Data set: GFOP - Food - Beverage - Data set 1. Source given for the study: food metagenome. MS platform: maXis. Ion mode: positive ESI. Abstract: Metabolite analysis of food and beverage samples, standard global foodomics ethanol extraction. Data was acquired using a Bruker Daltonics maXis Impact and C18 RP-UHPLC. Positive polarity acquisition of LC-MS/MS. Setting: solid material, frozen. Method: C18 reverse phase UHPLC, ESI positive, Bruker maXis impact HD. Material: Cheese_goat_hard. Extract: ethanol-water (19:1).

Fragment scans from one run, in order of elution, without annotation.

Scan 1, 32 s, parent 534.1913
HIGH (> 20 %) | 240.0536 369.1122 387.1220 222.0427 370.1145
MID (5–20 %) | 241.0558 204.0322 178.0529 196.0641 388.1253

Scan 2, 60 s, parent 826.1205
HIGH (> 20 %) | 622.0280 188.0695
MID (5–20 %) | 205.0967 623.0287

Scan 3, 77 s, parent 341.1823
HIGH (> 20 %) | 156.0772 110.0708 158.1167
MID (5–20 %) | 86.0967 341.1811 157.0832 111.0771
LOW (≤ 5 %) | 141.1050

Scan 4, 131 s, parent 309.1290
HIGH (> 20 %) | 135.0028 153.0139 133.0072 195.0610 213.0722
MID (5–20 %) | 151.0168 177.0507 207.0572 281.1307 171.0240

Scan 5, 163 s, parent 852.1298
HIGH (> 20 %) | 231.1120 622.0284
MID (5–20 %) | 214.0862 158.0963 232.1147 623.0300 188.0685
LOW (≤ 5 %) | 215.0891

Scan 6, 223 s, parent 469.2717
HIGH (> 20 %) | 213.1225 197.1274 169.1347 230.1153 116.0713
MID (5–20 %) | 296.1939 214.1245 298.1753 212.1008 331.1622

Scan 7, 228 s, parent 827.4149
HIGH (> 20 %) | 290.0863 204.0860 186.0747 767.4646 215.1383 126.0549 541.2985 755.4296 197.0453 167.0333

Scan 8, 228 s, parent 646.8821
HIGH (> 20 %) | 244.1285
MID (5–20 %) | 147.0749 245.1368 173.1273 226.1535 227.1023 634.4230 201.1216 129.1049 644.0142

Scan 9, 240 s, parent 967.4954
HIGH (> 20 %) | 213.1225
MID (5–20 %) | 214.1248 204.0874 186.0743 290.0892
LOW (≤ 5 %) | 654.3708 366.1407 274.0900 308.0922 965.5649

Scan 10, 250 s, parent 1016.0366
HIGH (> 20 %) | 213.1225
MID (5–20 %) | 274.0894 214.1235 204.0854 292.1042 366.1376 312.1909 767.4620
LOW (≤ 5 %) | 116.0695 186.0755

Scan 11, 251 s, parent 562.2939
HIGH (> 20 %) | 263.1379 226.1539 120.0798 536.2864
MID (5–20 %) | 264.1412 326.1694 373.2236 129.1006 217.1313 70.0662

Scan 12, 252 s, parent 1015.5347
HIGH (> 20 %) | 213.1223 214.1251
MID (5–20 %) | 274.0909 186.0746 292.1016 204.0862 767.4634 312.1920
LOW (≤ 5 %) | 366.1339 126.0567

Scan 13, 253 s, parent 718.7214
HIGH (> 20 %) | 217.1171 185.1640 213.1589
MID (5–20 %) | 326.2435 86.0970 256.1414 228.1326 186.1666 159.0905 399.1660

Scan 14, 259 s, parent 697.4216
HIGH (> 20 %) | 356.1909 243.1067 469.2737 229.1534 357.1931 311.1694
MID (5–20 %) | 338.1814 339.1648 225.0969 226.0803

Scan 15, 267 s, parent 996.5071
HIGH (> 20 %) | 264.1317 996.5042 217.1164 899.4645 389.1790 292.1260 233.1260 247.1042 899.1309 899.7997

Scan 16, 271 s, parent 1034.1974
HIGH (> 20 %) | 242.1471 1034.2002 405.2099 360.1895 953.8176 899.4653 217.1163
MID (5–20 %) | 389.1803 954.1529 899.8013

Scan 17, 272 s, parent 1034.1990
HIGH (> 20 %) | 242.1473 1034.1957 405.2111 217.1153 953.8190
MID (5–20 %) | 899.4658 389.1800 954.1536 233.1254 953.4841

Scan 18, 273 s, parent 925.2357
HIGH (> 20 %) | 407.1907 129.1006 279.1313 226.1143 230.1476 925.2386 159.0898 922.0043 343.2314 390.1610

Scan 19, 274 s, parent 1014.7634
HIGH (> 20 %) | 1014.7623 136.0732 217.1151 389.1783 292.1254 899.4616 598.8014 567.2873 233.1255 680.3354

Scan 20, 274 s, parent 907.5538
HIGH (> 20 %) | 907.5522 679.4071 566.3245 453.2413 680.4115
MID (5–20 %) | 538.3310 230.1105 567.3284 340.1583 651.4120

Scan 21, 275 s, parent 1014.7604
HIGH (> 20 %) | 136.0732 217.1151 1014.7599 389.1771 292.1248 233.1250 567.2839 598.7996 899.4597 261.1205

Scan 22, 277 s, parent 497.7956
HIGH (> 20 %) | 229.1516 340.1574 173.1259 226.1165 453.2430
MID (5–20 %) | 342.1740 230.1531 70.0650 341.1612 198.1194

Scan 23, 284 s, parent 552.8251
HIGH (> 20 %) | 136.0763 193.0962 221.0911 258.1086 401.2898
MID (5–20 %) | 514.3729 288.2012 129.1016 86.0978 240.0994

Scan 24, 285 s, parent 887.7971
HIGH (> 20 %) | 245.1126 583.3314 290.0877 274.0911 827.4260 204.0854 129.1006
MID (5–20 %) | 136.0748 126.0542 186.0766

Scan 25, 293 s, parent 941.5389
HIGH (> 20 %) | 941.5383 292.1291 421.1732 136.0750 441.3079 181.0973 731.4579
MID (5–20 %) | 730.3810 730.9570 275.1035

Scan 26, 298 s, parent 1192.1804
HIGH (> 20 %) | 681.4226 1052.6306 342.2397 681.9191 1135.6293 1135.2933 995.5927 957.5454 1053.6289 957.8813

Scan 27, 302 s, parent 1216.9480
HIGH (> 20 %) | 730.9553 1135.6306 1135.2972 731.4554 1151.6952 441.3089 957.5458 1216.9473 1134.9623 1135.9628

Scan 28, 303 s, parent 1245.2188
HIGH (> 20 %) | 1173.3262 730.9556 1172.9860 731.4567 1151.6959 441.3079 1245.2172 1173.6606 995.2409 1152.6986

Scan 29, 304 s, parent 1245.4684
HIGH (> 20 %) | 730.9548 1151.7008 1172.9938 731.4565 441.3076 1173.3264 995.2389 1152.7008 1245.4680 1173.6552

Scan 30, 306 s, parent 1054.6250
HIGH (> 20 %) | 730.9551 731.4560 921.8439 441.3083 231.1705 922.1767 197.1286 169.1334 921.5126 136.0753
